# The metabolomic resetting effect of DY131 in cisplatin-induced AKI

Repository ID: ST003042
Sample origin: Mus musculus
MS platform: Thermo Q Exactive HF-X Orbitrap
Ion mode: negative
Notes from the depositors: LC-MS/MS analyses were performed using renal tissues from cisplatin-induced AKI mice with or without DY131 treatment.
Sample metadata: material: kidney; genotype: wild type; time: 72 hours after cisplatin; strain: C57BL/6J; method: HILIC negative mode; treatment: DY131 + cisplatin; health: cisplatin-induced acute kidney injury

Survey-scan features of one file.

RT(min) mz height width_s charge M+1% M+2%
3.91 288.970 1.6e6 5 - - -
3.91 210.016 4.3e5 6 - - -
3.91 385.945 4.3e5 4 - - -
3.93 151.025 1.7e7 5 1 6 -
3.93 387.942 4.4e5 4 - - -
3.93 593.025 3.4e5 5 - - -
3.93 591.030 3.0e5 3 - - -
3.93 113.023 2.8e5 6 - - -
3.94 186.112 3.3e5 5 - - -
3.96 267.073 1.0e8 5 1 11 1
3.96 535.154 4.6e6 4 1 21 -
3.96 135.030 3.3e6 5 - - -
3.96 330.069 1.0e6 4 - - -
3.96 803.236 5.5e5 4 1 36 -
3.96 303.049 3.3e5 5 - - -
3.96 557.136 3.1e5 5 - - -
3.96 131.993 2.4e5 8 - - -
3.97 142.050 5.4e6 4 - - -
4.00 357.105 6.7e5 4 - - -
4.02 89.023 2.0e8 4 1 4 1
4.02 187.041 4.7e6 5 - - -
4.02 186.044 1.0e6 5 - - -
4.02 179.055 8.6e5 4 - - -
4.02 87.007 7.9e5 6 - - -
4.02 92.033 3.6e5 5 - - -
4.02 201.037 3.2e5 5 - - -
4.03 221.011 7.2e5 5 - - -
4.05 188.092 6.7e5 5 - - -
4.11 103.039 3.0e7 5 1 4 1
4.14 100.021 7.0e5 9 - - -
4.14 144.011 3.7e5 10 - - -
4.19 151.060 5.6e5 6 - - -
4.22 175.983 7.1e5 47 - - -
4.26 132.011 2.0e6 11 1 4 -
4.28 230.996 5.5e5 4 - - -
4.28 187.041 3.9e5 6 - - -
4.29 119.034 2.5e6 452 - - -
4.34 544.266 4.2e5 5 1 30 -
4.40 619.288 1.4e6 4 1 30 -
4.40 186.076 6.3e5 4 - - -
4.40 243.062 4.5e5 5 1 11 -
4.42 155.045 7.6e5 14 - - -
4.47 524.298 5.7e5 5 1 28 -
4.51 130.050 4.9e5 5 - - -
4.51 314.064 2.8e5 8 1 10 27
4.53 341.083 8.4e5 8 1 11 2
4.53 278.088 2.8e5 8 - - -
4.55 599.319 8.9e5 5 1 30 -
4.70 114.935 4.4e5 106 - - -
4.73 164.071 6.8e6 7 1 10 -
4.75 135.970 6.9e5 46 - - -
4.77 152.995 1.2e7 5 1 3 -
4.77 282.084 3.6e6 5 - - -
4.77 122.975 4.2e5 6 - - -
4.78 203.082 8.4e5 5 1 12 -
4.78 123.901 2.8e5 23 - - -
4.80 218.103 2.1e6 5 1 10 -
4.81 130.086 3.4e7 5 1 6 -
4.81 133.105 1.8e6 5 - - -
4.83 364.282 7.4e5 3 - - -
4.84 222.134 1.4e7 4 1 10 -
4.84 293.208 1.4e6 4 1 13 -
4.87 224.165 5.4e5 7 - - -
4.89 176.092 1.6e6 4 - - -
4.90 152.995 4.4e6 4 1 3 -
4.90 175.983 6.1e5 10 - - -
4.93 188.092 9.6e5 6 1 9 -
4.93 304.097 3.2e5 5 1 13 -
4.98 116.034 1.0e6 10 - - -
4.98 182.031 6.5e5 6 1 6 -
4.99 160.060 9.1e5 9 - - -
5.07 158.045 3.9e5 26 1 7 -
5.13 217.002 1.8e6 32 - - -
5.13 141.016 9.2e5 49 - - -
5.13 182.031 7.2e5 6 1 6 -
5.13 201.024 4.1e5 56 - - -
5.15 148.043 1.9e6 6 1 5 -
5.16 181.071 3.8e5 5 - - -
5.18 135.970 5.2e5 21 - - -
5.23 185.021 3.9e6 8 1 4 -
5.23 215.032 1.8e6 5 - - -
5.23 128.034 1.3e6 5 - - -
5.23 242.051 1.1e6 5 1 7 -
5.23 160.060 5.0e5 5 - - -
5.23 367.104 4.1e5 5 - - -
5.23 123.901 2.9e5 21 - - -
5.29 124.006 2.2e8 4 1 2 4
5.29 249.022 1.3e7 4 - - -
5.29 79.956 3.5e6 4 - - -
5.29 499.050 1.5e6 4 1 11 -
5.29 251.017 1.1e6 4 - - -
5.29 624.067 6.5e5 4 - - -
5.29 123.627 5.6e5 4 - - -
5.29 304.070 5.0e5 7 1 11 -
5.29 749.079 5.0e5 4 - - -
5.29 874.092 3.7e5 4 1 61 31
5.29 106.980 2.9e5 4 - - -
5.33 146.045 3.0e5 6 - - -
5.36 128.034 5.1e7 5 1 6 -
5.38 308.098 3.1e6 5 1 12 3
5.39 116.070 8.7e6 6 1 5 -
5.39 179.055 2.2e6 8 - - -
5.39 113.023 9.5e5 8 - - -
5.39 239.077 8.8e5 8 - - -
5.39 367.104 4.5e5 7 1 15 -
5.39 161.045 4.2e5 15 - - -
5.41 215.032 1.3e6 6 1 9 -
5.41 242.051 8.7e5 5 - - -
5.44 180.065 2.2e6 5 1 10 -
5.52 135.029 1.1e6 6 - - -
5.53 114.055 5.0e6 5 - - -
5.55 134.046 4.1e6 4 - - -
5.56 212.032 4.8e5 4 - - -
5.61 156.990 1.1e8 6 1 5 8
5.61 352.945 9.8e6 5 1 11 23
5.61 254.968 7.0e6 5 1 7 15
5.61 450.921 5.7e6 5 1 10 31
5.61 548.899 2.6e6 5 1 16 36
5.61 646.874 1.6e6 5 1 17 43
5.61 744.851 7.4e5 5 - - -
5.61 686.808 4.5e5 5 1 19 53
5.61 842.831 3.9e5 4 - - -
5.61 844.826 2.8e5 4 - - -
5.61 784.786 2.8e5 5 - - -
5.62 408.910 6.1e5 5 - - -
5.62 142.974 5.1e5 6 - - -
5.62 157.533 4.2e5 5 - - -
5.62 310.934 4.0e5 6 - - -
5.62 506.888 3.9e5 5 - - -
5.62 746.852 3.6e5 4 - - -
5.62 588.833 2.7e5 5 - - -
5.67 134.046 3.3e6 4 - - -
5.67 224.165 5.8e5 5 1 12 -
5.67 244.093 3.3e5 3 - - -
5.70 114.935 2.9e5 31 - - -
5.78 102.055 4.6e5 6 - - -
5.83 135.029 2.9e6 9 - - -
5.83 125.017 2.5e5 4 - - -
5.99 131.034 3.2e5 6 - - -
6.00 193.985 6.4e5 4 - - -
6.07 108.011 3.1e5 4 - - -
6.11 103.002 4.9e5 6 1 5 -
6.11 146.965 2.8e5 10 - - -
6.13 245.043 3.4e6 4 1 7 -
6.13 135.970 5.1e5 31 - - -
6.16 88.039 2.1e7 5 - - -
6.16 130.061 7.5e6 4 - - -
6.16 134.046 1.9e6 4 - - -
6.16 283.113 1.8e6 4 - - -
6.16 152.043 6.9e5 4 - - -
6.16 112.050 5.4e5 5 - - -
6.16 172.957 3.2e5 9 - - -
6.17 212.064 7.1e6 4 - - -
6.17 170.042 2.3e6 5 - - -
6.17 294.068 1.4e6 4 - - -
6.17 376.071 9.2e5 4 - - -
6.17 458.074 5.6e5 4 - - -
6.17 234.046 4.9e5 4 - - -
6.17 540.079 3.4e5 3 - - -
6.17 179.037 3.0e5 5 - - -
6.17 140.556 2.8e5 6 - - -
6.17 252.046 2.6e5 4 - - -
6.19 141.016 1.4e8 5 1 4 1
6.19 223.019 1.3e7 5 1 7 -
6.19 305.022 1.1e7 4 1 8 -
6.19 387.026 5.7e6 4 1 13 -
6.19 469.028 2.4e6 3 - - -
6.19 551.031 1.3e6 3 - - -
6.19 345.015 1.0e6 5 - - -
6.19 263.012 9.0e5 5 - - -
6.19 427.017 6.5e5 5 - - -
6.19 127.000 6.2e5 5 - - -
6.19 410.987 5.3e5 4 - - -
6.19 492.990 4.6e5 4 - - -
6.19 656.997 4.5e5 3 - - -
6.19 574.992 4.2e5 3 - - -
6.19 509.021 4.1e5 3 - - -
6.19 143.990 3.9e5 5 - - -
6.20 99.005 1.4e6 7 - - -
6.20 181.009 1.1e6 5 - - -
6.20 122.021 4.8e5 6 - - -
6.20 328.984 3.0e5 5 - - -
6.22 195.050 2.9e6 4 - - -
6.22 220.118 1.3e6 3 - - -
6.22 146.081 6.5e5 3 - - -
6.22 224.165 5.2e5 4 - - -
6.22 246.981 3.2e5 5 - - -
6.22 141.478 2.6e5 5 - - -
6.22 103.039 2.5e5 13 - - -
6.25 118.050 2.2e6 9 - - -
6.25 200.053 2.8e5 6 - - -
6.34 227.067 3.2e5 6 - - -
6.36 165.018 1.5e6 6 1 11 -
6.36 121.028 3.8e5 12 - - -
6.41 156.027 3.7e5 5 - - -
6.42 74.024 1.9e6 6 - - -
6.42 103.002 5.5e5 8 - - -
6.44 146.965 9.2e5 16 - - -
6.47 135.970 4.4e5 32 - - -
6.50 167.996 3.8e5 9 - - -
6.52 145.013 2.3e6 3 - - -
6.52 152.985 1.9e6 4 - - -
6.55 161.045 3.2e6 5 1 6 -
6.58 145.061 1.3e7 6 1 5 -
6.58 313.112 6.1e5 5 1 10 -
6.58 128.034 4.4e5 7 - - -
6.58 230.039 3.9e5 7 1 5 -
6.59 127.050 6.9e5 6 - - -
6.63 197.032 5.6e5 4 - - -
6.64 104.034 1.7e6 7 - - -
6.66 115.002 3.6e6 4 - - -
6.67 131.045 1.4e6 7 1 4 -
6.67 195.050 4.2e5 8 1 7 -
6.70 135.029 9.6e5 5 - - -
6.73 115.039 1.2e6 5 - - -
6.75 152.001 3.2e5 11 - - -
6.76 242.079 2.7e7 5 1 7 1
6.76 316.116 2.3e7 5 1 11 2
6.76 573.220 6.7e5 4 - - -
6.76 171.005 6.2e5 4 - - -
6.76 168.042 4.6e5 3 - - -
6.76 302.100 3.3e5 5 - - -
6.76 428.109 3.2e5 4 - - -
6.76 152.995 2.6e5 5 - - -
6.78 117.018 2.0e7 5 1 5 -
6.78 121.043 5.9e5 4 - - -
6.78 374.122 2.7e5 4 - - -
6.79 281.027 5.1e5 5 - - -
6.81 202.071 3.7e5 3 - - -
6.82 188.055 1.6e6 4 - - -
6.82 138.969 5.2e5 4 - - -
6.84 193.034 4.1e6 5 - - -
6.84 131.045 1.4e6 4 - - -
6.84 99.007 6.2e5 7 - - -
6.84 113.023 3.2e5 4 - - -
6.84 181.985 2.9e5 5 - - -
6.85 179.055 5.4e7 5 1 6 1
6.85 239.077 3.2e7 5 1 9 2
6.85 146.045 4.5e6 4 - - -
6.85 215.032 2.0e6 3 - - -
6.85 87.007 1.3e6 5 - - -
6.85 125.023 9.6e5 5 - - -
6.87 135.979 6.1e5 4 - - -
6.87 230.066 2.8e5 8 - - -
6.89 214.048 1.5e7 5 - - -
6.89 253.049 2.4e6 5 1 7 -
6.89 216.051 2.7e5 4 - - -
6.90 161.045 1.1e7 5 1 7 -
6.90 147.029 5.8e6 5 - - -
6.90 101.023 1.6e6 17 - - -
6.90 129.018 6.4e5 5 - - -
6.90 143.034 5.1e5 5 - - -
6.90 99.044 4.4e5 4 - - -
6.90 451.086 2.8e5 4 - - -
6.92 211.996 3.1e5 4 - - -
6.92 217.002 2.9e5 184 - - -
6.92 103.039 2.8e5 199 - - -
6.93 174.040 2.7e6 5 1 6 -
6.93 116.034 2.7e5 6 - - -
6.93 324.093 2.5e5 6 - - -
6.95 85.028 2.6e5 5 - - -
6.98 146.045 6.6e7 4 - - -
6.98 102.055 5.5e6 4 - - -
6.98 128.034 4.7e6 4 - - -
6.98 156.029 2.1e6 4 - - -
6.98 315.081 5.2e5 5 - - -
6.98 152.058 5.0e5 5 - - -
6.98 148.049 4.6e5 4 - - -
6.98 168.027 3.1e5 5 - - -
6.99 784.149 6.0e5 4 1 32 -
6.99 261.073 3.4e5 4 - - -
7.04 250.057 5.1e5 6 1 10 -
7.05 218.066 6.3e5 5 - - -
7.09 133.013 9.9e6 7 1 4 1
7.10 115.002 7.8e5 7 - - -
7.12 132.029 5.4e6 7 - - -
7.15 273.038 6.4e5 4 - - -
7.15 382.100 6.0e5 4 - - -
7.18 160.060 4.1e5 4 - - -
7.19 486.042 3.6e5 5 1 13 -
7.19 468.032 2.6e5 5 - - -
7.24 198.016 4.9e5 4 - - -
7.30 112.936 2.4e5 6 - - -
7.32 171.005 3.5e5 6 - - -
7.35 110.984 2.5e6 7 - - -
7.35 78.958 9.3e5 8 - - -
7.35 188.962 3.1e5 9 - - -
7.38 203.066 1.3e6 4 1 8 -
7.38 185.056 5.3e5 4 1 7 -
7.38 128.034 3.2e5 6 - - -
7.40 558.064 1.3e6 4 1 18 -
7.45 560.080 3.8e5 4 - - -
7.46 241.022 3.4e5 5 - - -
7.49 346.055 6.1e6 5 1 10 2
7.52 153.990 1.7e6 4 - - -
7.52 274.104 2.9e5 5 - - -
7.54 343.020 3.4e5 6 - - -
7.54 444.022 3.2e5 6 - - -
7.55 96.959 3.6e7 5 - - -
7.55 171.005 1.4e7 5 1 3 -
7.55 194.926 9.1e6 5 - - -
7.55 606.073 3.0e6 5 1 21 4
7.55 268.973 2.2e6 6 - - -
7.55 98.955 1.5e6 5 - - -
7.55 239.016 7.7e5 8 1 6 12
7.55 196.922 7.5e5 5 - - -
7.55 174.937 5.5e5 10 - - -
7.55 302.533 4.4e5 5 - - -
7.62 236.947 4.9e5 7 - - -
7.62 540.053 4.6e5 5 1 18 -
7.63 138.979 1.9e6 7 1 2 -
7.63 135.970 4.5e5 96 - - -
7.63 310.993 2.9e5 7 - - -
7.63 278.967 2.4e5 6 - - -
7.65 173.008 8.5e5 5 1 6 -
7.65 129.018 4.8e5 5 - - -
7.66 229.011 1.4e6 5 1 5 -
7.68 207.991 3.7e5 11 - - -
7.69 323.029 1.9e6 5 1 10 -
7.69 420.996 5.5e5 5 1 11 -
7.73 361.066 4.4e5 7 1 11 -
7.73 428.026 2.8e5 4 - - -
7.76 300.049 6.9e5 6 1 9 -
7.77 565.047 8.0e5 6 1 16 -
7.79 347.039 3.7e6 5 1 10 -
7.79 212.979 1.9e6 4 - - -
7.79 356.098 4.3e5 5 - - -
7.80 136.963 9.9e5 5 - - -
7.80 155.001 5.6e5 136 - - -
7.80 291.963 5.4e5 4 - - -
7.86 129.018 1.7e6 4 - - -
7.86 173.008 6.9e5 4 - - -
7.86 85.028 6.0e5 4 - - -
7.93 96.968 1.3e7 15 - - -
7.93 194.946 1.7e6 9 - - -
7.93 239.981 9.0e5 4 - - -
7.93 176.935 7.3e5 9 - - -
7.93 167.996 5.3e5 4 - - -
7.94 145.013 4.4e5 5 - - -
7.94 629.135 3.3e5 3 1 23 -
7.94 146.045 3.1e5 6 - - -
7.96 276.951 7.7e5 5 - - -
7.98 136.963 1.5e6 5 - - -
7.98 322.044 3.8e5 5 - - -
7.99 426.022 5.1e5 5 1 13 -
8.02 166.974 5.9e5 5 - - -
8.02 242.990 2.9e5 5 - - -
8.04 184.985 4.2e5 4 - - -
8.05 140.011 8.1e6 7 - - -
8.05 362.051 4.6e5 6 1 11 -
8.05 275.088 4.5e5 4 - - -
8.05 237.988 4.1e5 6 - - -
8.05 325.081 2.6e5 5 - - -
8.07 154.974 1.1e7 6 1 2 -
8.07 310.956 3.9e6 5 1 4 -
8.07 78.958 3.6e6 17 - - -
8.07 117.018 1.1e6 6 - - -
8.07 254.900 2.5e5 6 - - -
8.13 252.942 9.3e5 12 - - -
8.29 242.079 1.6e6 7 1 8 1
8.29 168.042 1.3e6 7 1 4 -
8.35 579.027 6.1e5 4 1 15 -
8.36 292.947 2.6e6 5 1 4 -
8.36 136.963 1.8e6 5 - - -
8.38 376.030 3.0e5 5 1 11 -
8.39 273.001 3.2e5 5 - - -
8.47 136.963 1.2e6 9 - - -
8.47 234.941 7.3e5 6 - - -
8.68 174.987 5.0e5 31 1 8 -
8.79 288.949 3.0e5 76 - - -
8.82 173.103 3.5e5 9 - - -
8.95 145.097 3.6e5 9 - - -
9.36 174.946 5.6e5 75 - - -
9.51 191.019 9.2e5 57 - - -
9.92 194.905 8.6e5 65 - - -
9.97 135.944 3.1e5 17 - - -
10.04 172.957 5.9e5 48 - - -
10.10 208.934 2.9e5 32 - - -
10.99 146.965 5.2e5 35 - - -
11.15 124.006 2.5e5 40 - - -
